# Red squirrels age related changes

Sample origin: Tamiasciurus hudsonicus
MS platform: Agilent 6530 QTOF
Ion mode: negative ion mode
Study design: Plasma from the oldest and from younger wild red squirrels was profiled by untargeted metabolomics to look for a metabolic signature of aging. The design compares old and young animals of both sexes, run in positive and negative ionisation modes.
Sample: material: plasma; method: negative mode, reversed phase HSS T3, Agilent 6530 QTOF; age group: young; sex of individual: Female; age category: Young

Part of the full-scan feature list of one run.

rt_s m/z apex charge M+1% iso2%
41 254.982 2.1e4 - - -
41 149.045 1.8e4 1 8 -
41 286.040 1.7e4 - - -
41 115.004 1.5e4 - - -
41 173.092 1.5e4 - - -
41 274.104 1.3e4 - - -
41 477.145 1.2e4 - - -
41 207.050 1.1e4 - - -
41 606.173 1.1e4 1 28 47
41 628.155 1.1e4 - - -
41 209.066 1.0e4 - - -
41 343.999 9.0e3 1 20 71
41 177.040 8.8e3 - - -
41 161.009 8.7e3 - - -
41 167.021 7.3e4 - - -
41 228.081 2.1e4 - - -
41 144.030 1.7e4 - - -
41 493.003 1.5e4 1 17 106
41 119.035 1.3e4 - - -
41 509.134 9.6e3 1 21 -
41 190.973 8.6e3 - - -
41 226.970 8.2e3 - - -
42 160.061 1.1e4 - - -
42 146.079 9.0e3 - - -
42 199.805 2.2e4 - - -
42 163.059 1.2e4 - - -
43 195.811 3.8e4 1 3 -
43 105.020 2.4e4 1 3 -
43 145.014 1.8e5 - - -
43 197.808 5.0e4 - - -
43 101.025 2.9e4 1 5 -
43 202.974 2.6e4 - - -
43 87.010 1.5e4 - - -
43 170.991 1.4e4 - - -
43 134.012 1.4e4 - - -
44 175.025 2.1e4 - - -
44 279.039 3.6e4 1 11 34
44 174.040 9.7e3 - - -
45 191.019 8.6e4 1 7 -
45 248.977 1.1e4 - - -
